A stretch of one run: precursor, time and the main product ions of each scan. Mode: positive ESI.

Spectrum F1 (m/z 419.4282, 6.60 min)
99.978   581 | 118.115   621 | 122.097   594 | 137.023   607 | 145.100   661 | 149.022   999 | 153.993   594 | 180.098   621 | 211.069   621 | 234.147   607 | 237.122   715 | 243.070   689 | 255.139   581 | 279.164   648 | 283.336   581 | 289.141   850 | 298.110   581 | 317.171   621 | 318.171   607 | 341.252   634 | 355.292   594 | 357.204   729 | 357.230   756 | 379.284   769 | 389.239   999 | 400.157   702 | 400.758   607 | 401.691   864

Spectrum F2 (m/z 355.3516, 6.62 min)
82.029   548 | 122.057   536 | 135.076   573 | 149.057   597 | 150.102   597 | 153.024   719 | 162.110   560 | 165.124   536 | 177.048   524 | 181.122   597 | 188.094   512 | 191.066   999 | 192.081   780 | 199.147   646 | 245.178   548 | 260.101   500 | 273.080   500 | 288.918   512 | 305.257   560 | 308.195   585 | 311.028   560 | 313.137   670 | 325.173   573 | 330.165   512 | 330.227   512 | 335.279   585 | 349.310   621 | 353.279   548

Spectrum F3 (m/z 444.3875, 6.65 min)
109.100   214 | 192.204   206 | 193.921   206 | 203.071   206 | 211.059   337 | 256.988   239 | 265.102   329 | 289.150   382 | 295.156   317 | 301.213   214 | 307.159   247 | 319.197   243 | 323.196   284 | 331.219   617 | 332.230   300 | 361.673   251 | 363.986   214 | 376.146   243 | 388.739   222 | 391.750   222 | 407.208   210 | 408.249   999 | 409.252   304 | 410.060   226 | 415.217   284 | 416.703   214 | 427.290   214 | 441.308   308

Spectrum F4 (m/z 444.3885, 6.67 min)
264.094   412 | 407.240   350 | 408.250   999 | 410.229   572 | 439.229   405

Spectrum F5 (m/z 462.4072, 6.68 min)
134.096   137 | 143.030   95 | 144.033   75 | 154.995   73 | 161.063   91 | 164.110   72 | 174.090   250 | 192.097   75 | 202.089   86 | 219.090   268 | 221.080   88 | 242.971   111 | 244.968   72 | 255.046   78 | 286.149   85 | 292.164   150 | 316.161   78 | 337.156   202 | 363.208   88 | 376.205   72 | 416.236   86 | 421.220   73 | 434.192   181 | 434.244   201 | 448.257   124 | 452.673   75 | 460.204   194 | 460.256   999

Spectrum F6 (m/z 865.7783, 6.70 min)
444.228   999 | 445.231   273 | 446.225   331 | 447.227   82

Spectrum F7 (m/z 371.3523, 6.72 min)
64.055   80 | 133.099   70 | 141.064   74 | 169.137   83 | 181.104   76 | 190.098   73 | 201.101   85 | 203.104   129 | 204.116   98 | 206.132   77 | 216.185   77 | 229.129   76 | 230.128   71 | 243.134   984 | 245.739   73 | 260.031   80 | 271.327   87 | 283.161   108 | 284.174   999 | 285.177   219 | 293.146   73 | 296.149   70 | 301.175   258 | 314.216   74 | 325.177   409 | 353.206   104 | 355.158   92 | 369.242   170

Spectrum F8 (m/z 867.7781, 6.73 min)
146.066   16 | 147.128   15 | 225.114   12 | 227.119   12 | 261.715   13 | 273.067   14 | 280.279   13 | 295.351   20 | 296.169   12 | 297.088   14 | 309.230   18 | 356.085   13 | 408.250   12 | 436.359   13 | 443.228   31 | 444.227   999 | 445.165   22 | 445.229   237 | 446.064   12 | 446.226   282 | 446.683   12 | 447.232   109 | 450.247   13 | 460.237   12 | 472.138   12 | 525.165   12 | 818.212   15 | 832.521   13

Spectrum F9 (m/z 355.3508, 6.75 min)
131.080   638 | 135.141   763 | 145.014   541 | 152.044   624 | 153.044   652 | 161.099   610 | 191.101   541 | 193.092   721 | 205.125   638 | 205.981   555 | 209.131   666 | 217.081   666 | 227.131   999 | 231.088   777 | 245.116   583 | 255.085   610 | 261.085   624 | 270.925   610 | 280.130   680 | 289.224   735 | 307.155   694 | 313.201   832 | 321.274   596 | 335.211   610 | 335.258   666 | 339.315   541 | 353.206   971 | 353.260   610

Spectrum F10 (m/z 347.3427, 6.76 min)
99.041   109 | 105.068   177 | 110.035   115 | 131.083   155 | 143.081   119 | 149.131   177 | 151.100   115 | 157.099   139 | 167.053   119 | 171.080   111 | 173.094   121 | 175.110   109 | 197.130   137 | 201.165   171 | 221.112   353 | 246.973   131 | 254.881   115 | 260.171   999 | 261.178   203 | 270.313   167 | 285.218   181 | 292.160   218 | 306.117   153 | 327.231   519 | 328.238   222 | 329.243   163 | 345.199   213 | 345.243   135

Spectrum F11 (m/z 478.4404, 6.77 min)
164.105   56 | 165.093   50 | 385.206   45 | 442.292   999 | 443.296   235 | 444.293   49

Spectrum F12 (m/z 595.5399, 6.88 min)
105.070   999 | 121.069   317 | 122.060   359 | 134.091   311 | 189.096   568 | 205.129   359 | 217.093   485 | 223.146   305 | 238.112   311 | 250.124   646 | 265.134   335 | 276.134   509 | 297.236   551 | 304.131   359 | 313.277   311 | 321.157   993 | 326.301   598 | 340.113   317 | 341.101   455 | 372.205   323 | 499.331   353 | 502.277   311 | 519.276   317 | 563.302   915 | 564.303   515 | 565.304   700 | 592.361   311 | 593.057   317

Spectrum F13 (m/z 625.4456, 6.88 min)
138.000   168 | 177.943   216 | 191.113   205 | 199.058   190 | 206.093   179 | 207.114   201 | 221.112   571 | 263.120   168 | 298.237   311 | 300.012   190 | 323.217   999 | 324.219   373 | 326.157   333 | 330.244   198 | 332.853   183 | 348.030   172 | 348.290   596 | 349.288   307 | 370.242   172 | 373.085   271 | 380.656   179 | 383.280   216 | 415.100   172 | 477.257   172 | 502.210   209 | 527.237   252 | 557.156   223 | 604.450   256

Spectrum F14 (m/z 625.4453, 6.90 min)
139.134   169 | 147.050   157 | 147.120   141 | 172.112   169 | 190.097   169 | 221.112   235 | 263.149   153 | 267.157   166 | 276.268   172 | 277.175   163 | 300.064   163 | 305.208   313 | 315.158   235 | 318.010   235 | 322.176   232 | 329.206   185 | 330.158   153 | 339.171   150 | 348.285   999 | 349.290   429 | 382.269   263 | 420.176   141 | 509.214   141 | 527.225   263 | 557.164   188 | 594.308   172 | 595.211   157 | 623.469   172

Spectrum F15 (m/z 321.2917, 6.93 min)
70.978   190 | 107.084   227 | 149.090   317 | 155.105   168 | 159.116   298 | 162.089   201 | 170.103   186 | 178.083   160 | 179.062   186 | 180.109   395 | 185.131   179 | 192.116   209 | 194.095   194 | 199.129   183 | 207.176   197 | 221.112   999 | 222.113   205 | 237.265   168 | 241.112   201 | 249.144   168 | 257.153   179 | 274.149   190 | 302.170   212 | 315.158   306 | 316.159   224 | 319.159   164 | 319.227   257 | 321.291   164

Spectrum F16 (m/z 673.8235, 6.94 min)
144.142   41 | 170.804   43 | 181.073   50 | 195.034   41 | 221.128   61 | 227.058   49 | 238.134   48 | 240.183   52 | 245.113   82 | 246.038   46 | 273.158   46 | 277.159   46 | 280.108   52 | 296.206   43 | 315.158   94 | 316.162   46 | 323.218   62 | 329.207   119 | 348.286   999 | 349.289   319 | 350.286   77 | 361.239   43 | 371.216   135 | 382.267   96 | 460.198   42 | 593.299   42 | 630.168   43 | 672.320   47

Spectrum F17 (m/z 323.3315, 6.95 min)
114.988   61 | 119.091   69 | 137.132   75 | 145.901   83 | 149.095   115 | 151.088   76 | 162.138   70 | 163.150   62 | 167.108   77 | 177.018   76 | 195.092   61 | 198.190   102 | 204.967   85 | 219.099   70 | 221.113   317 | 222.115   112 | 223.123   75 | 249.141   62 | 251.199   66 | 275.248   70 | 285.270   69 | 294.278   999 | 301.148   68 | 305.216   106 | 305.244   72 | 306.259   62 | 314.175   66 | 321.179   400

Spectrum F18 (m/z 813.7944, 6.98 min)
418.249   999 | 419.252   212 | 420.246   318 | 421.248   64 | 422.256   12

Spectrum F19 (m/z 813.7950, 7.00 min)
418.250   999 | 418.922   15 | 419.253   322 | 420.248   401 | 421.250   92 | 422.252   12

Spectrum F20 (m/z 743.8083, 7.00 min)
97.853   24 | 125.087   26 | 161.133   26 | 214.153   25 | 311.003   22 | 329.165   29 | 340.084   27 | 348.286   867 | 349.174   33 | 349.289   174 | 349.343   27 | 350.295   79 | 355.322   25 | 380.052   24 | 383.224   24 | 383.273   33 | 385.225   27 | 403.215   29 | 418.248   999 | 419.252   313 | 420.245   366 | 421.251   90 | 422.250   48 | 444.242   33 | 576.334   26 | 614.148   25 | 656.228   26 | 741.199   25

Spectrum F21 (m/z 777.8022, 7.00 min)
184.166   22 | 199.124   19 | 233.019   19 | 246.869   24 | 276.200   23 | 309.122   23 | 313.179   21 | 317.128   19 | 340.187   19 | 358.948   23 | 378.215   24 | 381.753   20 | 382.272   999 | 382.939   21 | 383.274   316 | 384.277   34 | 387.217   22 | 418.248   568 | 419.253   105 | 420.246   168 | 421.251   70 | 430.915   19 | 457.163   28 | 462.229   19 | 479.086   21 | 535.840   23 | 555.295   24 | 558.314   19

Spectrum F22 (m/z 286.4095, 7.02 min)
56.012   95 | 111.114   201 | 124.118   99 | 131.085   95 | 137.064   120 | 140.985   122 | 143.093   111 | 151.147   95 | 153.002   135 | 155.081   106 | 165.037   104 | 176.093   113 | 180.148   106 | 189.163   106 | 193.113   99 | 195.115   95 | 202.165   111 | 207.095   101 | 227.147   104 | 243.094   113 | 244.113   135 | 255.911   131 | 268.295   174 | 271.124   111 | 272.157   99 | 277.312   138 | 284.211   108 | 284.329   999

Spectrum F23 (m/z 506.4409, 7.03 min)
137.097   506 | 175.049   721 | 177.167   696 | 192.100   961 | 197.040   556 | 209.107   531 | 235.757   506 | 240.097   670 | 281.156   544 | 329.158   683 | 330.242   658 | 331.185   582 | 342.249   607 | 347.193   531 | 367.229   556 | 372.220   607 | 377.203   999 | 378.207   519 | 420.238   531 | 422.157   519 | 422.198   519 | 426.251   594 | 434.204   683 | 435.230   569 | 449.218   531 | 503.352   746 | 504.256   632 | 504.301   620

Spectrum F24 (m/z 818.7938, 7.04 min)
165.106   34 | 202.043   32 | 210.098   34 | 215.086   41 | 222.268   35 | 225.194   33 | 327.222   31 | 355.229   35 | 373.224   32 | 411.877   47 | 417.156   35 | 418.042   36 | 418.248   908 | 419.251   516 | 420.244   999 | 421.246   251 | 422.250   59 | 431.419   31 | 461.156   34 | 502.288   33 | 515.263   34 | 534.262   32 | 565.134   37 | 567.250   33 | 613.280   40 | 683.154   33 | 728.233   40 | 747.350   32

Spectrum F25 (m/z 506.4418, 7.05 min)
122.061   949 | 125.055   716 | 133.098   932 | 151.085   716 | 151.115   966 | 164.100   832 | 179.132   849 | 182.012   699 | 189.001   733 | 215.010   749 | 217.843   716 | 235.204   882 | 240.159   749 | 252.150   849 | 291.155   733 | 317.207   716 | 321.267   849 | 342.238   682 | 347.189   733 | 378.266   832 | 381.671   999 | 436.199   899 | 462.204   782 | 462.807   749 | 471.257   766 | 501.204   816 | 503.346   716 | 504.321   716

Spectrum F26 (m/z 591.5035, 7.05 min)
114.073   376 | 157.080   587 | 158.926   394 | 173.082   348 | 209.116   385 | 232.096   357 | 235.131   367 | 254.992   449 | 278.141   440 | 284.086   431 | 295.152   357 | 309.178   357 | 315.161   367 | 339.292   403 | 343.218   385 | 353.214   532 | 400.687   467 | 430.188   403 | 456.161   504 | 469.215   651 | 471.222   357 | 491.024   422 | 493.673   367 | 541.303   367 | 573.285   999 | 574.284   641 | 576.281   458 | 588.092   394

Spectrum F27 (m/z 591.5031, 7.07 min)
125.096   420 | 155.106   625 | 171.034   439 | 214.111   551 | 233.162   495 | 270.322   411 | 277.074   467 | 286.304   551 | 291.158   775 | 297.183   700 | 297.242   448 | 304.146   429 | 321.173   728 | 341.176   420 | 371.217   420 | 384.671   569 | 387.239   597 | 466.174   411 | 469.227   756 | 477.337   411 | 498.220   439 | 550.294   411 | 554.321   504 | 563.261   411 | 573.284   999 | 574.292   681 | 589.406   448 | 589.445   420

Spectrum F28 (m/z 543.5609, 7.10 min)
132.081   87 | 142.003   80 | 159.082   89 | 186.097   76 | 199.127   70 | 241.123   76 | 247.120   87 | 251.206   70 | 257.119   73 | 285.077   83 | 289.025   78 | 291.162   999 | 292.168   217 | 293.698   85 | 295.162   78 | 298.073   101 | 309.171   916 | 310.176   287 | 311.174   75 | 313.173   80 | 327.177   137 | 332.129   80 | 335.142   83 | 457.344   75 | 469.225   75 | 470.295   80 | 503.292   92 | 541.329   78

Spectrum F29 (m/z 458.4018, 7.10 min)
107.048   754 | 130.999   824 | 145.061   824 | 179.068   999 | 185.085   613 | 186.067   613 | 208.001   806 | 217.201   947 | 259.098   701 | 265.109   701 | 268.200   613 | 278.138   771 | 278.221   649 | 295.163   684 | 309.173   684 | 319.145   789 | 321.000   666 | 321.171   806 | 325.152   877 | 327.183   684 | 333.212   631 | 386.245   806 | 389.168   631 | 409.164   736 | 415.179   999 | 423.357   684 | 426.297   684 | 447.054   719

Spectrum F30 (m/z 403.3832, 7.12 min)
121.100   148 | 123.096   145 | 165.072   159 | 167.039   177 | 173.093   148 | 185.096   188 | 191.070   195 | 195.098   156 | 198.028   163 | 205.050   148 | 207.972   166 | 208.984   177 | 248.112   185 | 257.129   166 | 273.146   152 | 283.101   181 | 283.241   170 | 287.167   148 | 291.163   156 | 298.774   188 | 338.106   174 | 371.198   166 | 387.204   181 | 400.293   163 | 401.145   170 | 401.209   999 | 401.266   185 | 401.313   145

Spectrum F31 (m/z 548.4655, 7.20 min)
112.143   97 | 131.047   87 | 171.114   68 | 173.075   78 | 180.015   63 | 188.146   76 | 192.114   78 | 193.058   98 | 202.106   71 | 227.136   76 | 291.160   75 | 296.710   95 | 297.179   999 | 298.183   195 | 299.185   75 | 307.197   87 | 355.867   76 | 373.967   68 | 421.210   67 | 452.271   113 | 460.256   109 | 462.246   130 | 480.848   63 | 489.253   70 | 490.319   92 | 509.274   73 | 526.280   73 | 545.381   76

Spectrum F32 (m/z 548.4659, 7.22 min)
181.084   157 | 247.135   151 | 288.920   183 | 297.178   999 | 298.185   349 | 303.123   151 | 309.208   154 | 330.238   207 | 341.179   151 | 342.902   166 | 348.147   174 | 350.907   163 | 359.152   157 | 382.142   166 | 406.439   151 | 424.172   166 | 425.160   157 | 432.228   233 | 433.227   183 | 452.277   151 | 461.255   381 | 462.262   248 | 464.916   154 | 482.044   151 | 488.256   346 | 503.311   154 | 517.280   177 | 546.281   189

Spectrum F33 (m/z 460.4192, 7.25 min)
122.065   341 | 130.072   365 | 150.131   404 | 151.091   333 | 164.062   357 | 172.118   349 | 219.094   349 | 242.971   333 | 243.117   444 | 244.745   381 | 261.114   333 | 291.160   357 | 305.217   341 | 315.162   333 | 322.153   373 | 322.179   333 | 362.187   460 | 385.222   444 | 387.267   404 | 405.133   373 | 417.283   460 | 422.232   341 | 440.122   357 | 442.216   349 | 442.262   658 | 457.805   333 | 458.238   999 | 458.343   333

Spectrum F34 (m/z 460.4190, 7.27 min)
108.075   483 | 133.048   508 | 164.102   618 | 207.981   432 | 227.173   457 | 231.084   423 | 250.132   415 | 265.041   466 | 284.107   423 | 291.168   407 | 293.172   999 | 294.180   398 | 297.812   407 | 312.346   398 | 312.680   457 | 322.174   618 | 328.202   432 | 334.239   440 | 346.293   432 | 353.420   407 | 371.275   398 | 388.172   398 | 403.193   474 | 406.705   423 | 424.286   398 | 438.041   457 | 456.006   423 | 458.246   796

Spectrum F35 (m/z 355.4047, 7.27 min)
59.038   338 | 114.858   277 | 121.056   351 | 136.946   310 | 141.068   304 | 143.084   270 | 147.108   290 | 157.098   304 | 158.107   270 | 160.120   277 | 164.123   446 | 183.114   324 | 198.106   270 | 207.207   284 | 214.993   452 | 235.147   344 | 254.113   290 | 265.168   351 | 267.168   310 | 285.186   486 | 288.937   310 | 297.171   446 | 325.264   412 | 331.304   310 | 332.339   304 | 339.227   310 | 340.232   284 | 353.205   999

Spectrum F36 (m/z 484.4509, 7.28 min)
107.047   247 | 107.085   188 | 133.085   208 | 134.064   200 | 146.095   192 | 151.113   188 | 164.107   674 | 169.040   521 | 174.091   474 | 179.025   423 | 183.071   188 | 192.103   302 | 197.036   333 | 210.064   403 | 210.109   310 | 215.042   235 | 224.171   200 | 228.075   388 | 246.089   427 | 260.111   223 | 266.134   200 | 418.234   204 | 420.251   196 | 452.256   999 | 453.256   564 | 454.253   368 | 455.256   380 | 482.311   196

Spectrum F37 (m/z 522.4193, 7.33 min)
123.005   462 | 137.900   655 | 142.005   451 | 146.055   451 | 156.041   398 | 174.054   419 | 190.086   634 | 235.064   398 | 249.113   462 | 249.141   398 | 288.099   419 | 289.136   398 | 325.173   516 | 328.277   505 | 340.180   666 | 347.126   451 | 370.312   505 | 372.167   451 | 396.733   559 | 401.192   419 | 463.166   430 | 463.773   398 | 471.267   440 | 489.285   612 | 489.803   473 | 494.264   687 | 520.239   999 | 520.570   419

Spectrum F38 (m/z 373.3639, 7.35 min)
100.064   64 | 104.069   83 | 137.043   69 | 154.057   75 | 164.078   191 | 167.066   67 | 169.953   66 | 176.114   94 | 203.102   659 | 204.108   145 | 205.081   100 | 207.095   126 | 243.130   78 | 244.141   999 | 245.143   90 | 261.145   150 | 285.144   875 | 286.146   187 | 287.160   79 | 293.206   552 | 294.208   135 | 295.214   89 | 297.177   88 | 302.157   65 | 302.183   89 | 334.708   67 | 355.223   158 | 356.232   100

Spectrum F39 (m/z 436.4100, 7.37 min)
126.977   428 | 133.063   428 | 146.111   464 | 150.094   428 | 172.115   526 | 182.076   517 | 183.125   553 | 189.127   437 | 204.099   410 | 207.029   428 | 210.116   482 | 227.031   410 | 230.178   455 | 245.028   446 | 245.061   500 | 258.995   428 | 262.113   544 | 263.188   553 | 271.121   473 | 272.118   856 | 335.112   580 | 339.230   607 | 342.651   544 | 395.292   491 | 405.794   455 | 406.250   999 | 407.256   999 | 431.175   428

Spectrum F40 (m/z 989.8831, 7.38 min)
164.107   11 | 171.023   11 | 192.100   26 | 295.135   12 | 320.258   12 | 348.783   12 | 398.263   31 | 398.984   12 | 399.282   16 | 401.277   13 | 426.268   17 | 436.258   12 | 448.868   13 | 454.149   12 | 456.527   16 | 460.059   14 | 470.286   45 | 471.287   27 | 488.259   12 | 506.263   999 | 507.266   358 | 508.156   14 | 508.261   325 | 509.260   56 | 509.480   16 | 591.161   13 | 638.122   12 | 797.999   14

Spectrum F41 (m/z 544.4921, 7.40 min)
78.920   80 | 151.076   68 | 215.057   72 | 249.110   86 | 261.184   72 | 286.116   87 | 300.131   77 | 309.172   74 | 316.162   116 | 318.186   78 | 320.199   72 | 330.257   104 | 344.185   71 | 360.174   84 | 371.169   83 | 381.668   86 | 402.287   75 | 412.148   71 | 415.236   131 | 424.265   247 | 425.259   95 | 449.493   95 | 484.282   999 | 485.285   259 | 489.152   71 | 525.280   158 | 526.273   110 | 527.279   72

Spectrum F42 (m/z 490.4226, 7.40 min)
149.128   22 | 159.896   21 | 164.100   23 | 164.123   23 | 177.090   27 | 187.083   22 | 192.104   23 | 193.108   30 | 228.079   22 | 232.127   25 | 238.208   22 | 248.084   39 | 249.093   37 | 250.185   25 | 271.249   24 | 273.157   22 | 319.088   24 | 383.131   22 | 399.104   26 | 399.979   23 | 411.167   22 | 437.754   23 | 439.241   22 | 447.744   28 | 451.313   23 | 455.247   52 | 487.358   58 | 488.253   999

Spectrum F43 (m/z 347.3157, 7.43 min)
79.057   116 | 95.082   116 | 105.068   140 | 109.000   109 | 114.967   111 | 127.042   152 | 135.076   198 | 135.117   111 | 137.098   109 | 153.049   121 | 164.085   113 | 174.100   109 | 176.107   162 | 179.063   138 | 209.112   145 | 209.143   123 | 217.187   138 | 220.139   215 | 220.200   111 | 220.983   128 | 221.114   999 | 222.118   145 | 251.103   126 | 261.146   205 | 327.228   205 | 332.253   121 | 345.170   157 | 345.245   193

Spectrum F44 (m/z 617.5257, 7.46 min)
149.135   72 | 177.090   70 | 241.188   71 | 245.166   75 | 271.311   71 | 311.113   68 | 315.088   77 | 323.197   101 | 326.209   74 | 349.173   71 | 440.281   70 | 455.254   70 | 502.013   70 | 518.278   70 | 520.568   75 | 521.644   74 | 563.299   284 | 564.299   160 | 565.808   81 | 573.285   999 | 574.286   472 | 575.285   419 | 575.978   72 | 576.282   132 | 577.281   92 | 589.307   86 | 603.293   218 | 604.298   151

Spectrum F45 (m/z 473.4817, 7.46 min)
108.082   32 | 109.103   32 | 131.085   47 | 135.117   56 | 143.935   30 | 147.117   43 | 159.117   31 | 161.095   29 | 161.130   78 | 162.133   29 | 193.124   29 | 209.147   30 | 217.085   30 | 226.178   31 | 237.182   46 | 257.189   61 | 281.143   34 | 285.215   40 | 303.231   224 | 304.235   96 | 316.177   30 | 321.343   31 | 341.178   999 | 342.183   301 | 343.179   89 | 345.170   59 | 359.187   101 | 411.216   29

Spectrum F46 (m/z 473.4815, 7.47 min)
105.069   46 | 134.111   46 | 159.115   73 | 161.131   62 | 163.069   50 | 165.088   44 | 173.129   71 | 175.111   60 | 175.148   99 | 177.130   82 | 179.100   45 | 181.090   50 | 189.966   48 | 210.056   55 | 233.085   73 | 233.113   49 | 261.177   50 | 274.160   51 | 303.229   246 | 304.238   75 | 322.699   45 | 325.225   51 | 341.177   999 | 342.182   305 | 359.194   85 | 363.217   48 | 373.224   65 | 471.329   92

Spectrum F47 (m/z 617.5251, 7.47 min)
105.068   167 | 131.047   92 | 135.112   92 | 153.125   87 | 158.107   104 | 171.112   87 | 215.177   90 | 239.186   112 | 287.110   90 | 293.207   104 | 313.272   102 | 315.226   87 | 317.173   104 | 318.168   92 | 332.223   96 | 333.138   112 | 341.178   999 | 342.180   294 | 347.195   152 | 371.129   89 | 483.181   106 | 555.268   115 | 563.302   167 | 573.280   595 | 573.337   245 | 574.288   185 | 575.286   140 | 604.336   112

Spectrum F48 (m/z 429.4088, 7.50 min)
100.077   434 | 108.044   424 | 123.063   474 | 140.145   484 | 159.069   535 | 189.009   444 | 199.015   484 | 234.135   514 | 246.192   484 | 252.154   444 | 258.062   414 | 264.016   585 | 265.126   414 | 277.157   514 | 287.009   494 | 317.184   887 | 335.197   988 | 336.181   424 | 336.218   454 | 369.215   414 | 377.099   414 | 379.332   484 | 381.301   514 | 381.723   686 | 385.175   494 | 410.300   494 | 415.273   414 | 427.303   999

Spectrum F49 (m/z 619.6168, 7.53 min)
145.062   32 | 162.141   33 | 171.026   32 | 219.103   32 | 249.189   37 | 257.199   31 | 277.110   33 | 297.193   32 | 303.131   32 | 310.176   39 | 317.175   49 | 323.192   48 | 325.224   37 | 326.205   43 | 341.177   999 | 342.178   377 | 343.180   40 | 344.208   38 | 347.191   113 | 359.183   54 | 360.184   37 | 539.329   41 | 573.282   59 | 575.288   37 | 602.423   35 | 603.303   40 | 617.310   84 | 617.377   46

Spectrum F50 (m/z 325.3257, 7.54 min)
111.113   29 | 116.964   30 | 123.930   30 | 141.127   34 | 152.068   41 | 161.130   37 | 172.118   40 | 175.144   30 | 187.108   27 | 189.100   32 | 199.115   33 | 207.141   32 | 217.131   27 | 233.080   32 | 283.199   44 | 285.174   45 | 305.700   33 | 307.156   40 | 307.264   30 | 309.266   51 | 316.203   33 | 317.179   41 | 320.210   29 | 321.257   29 | 321.724   28 | 323.119   34 | 323.195   999 | 323.254   42

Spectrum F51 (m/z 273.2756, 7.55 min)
57.998   97 | 96.131   95 | 103.077   104 | 112.117   102 | 117.837   112 | 118.965   104 | 119.020   119 | 119.081   143 | 125.093   102 | 125.134   97 | 133.101   109 | 135.115   99 | 137.095   104 | 137.130   97 | 166.087   109 | 168.098   136 | 189.161   95 | 192.188   109 | 202.041   112 | 211.220   107 | 212.205   327 | 213.216   112 | 229.213   512 | 230.217   999 | 231.223   218 | 243.207   104 | 247.235   160 | 248.228   218

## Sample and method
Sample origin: Cyanobacteria
Mass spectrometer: maXis
Preparation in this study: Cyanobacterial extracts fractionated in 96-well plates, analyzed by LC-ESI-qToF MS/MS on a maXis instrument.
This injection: method: LC-ESI-qToF MS/MS, maXis
Title: Cyanobacteria
Repository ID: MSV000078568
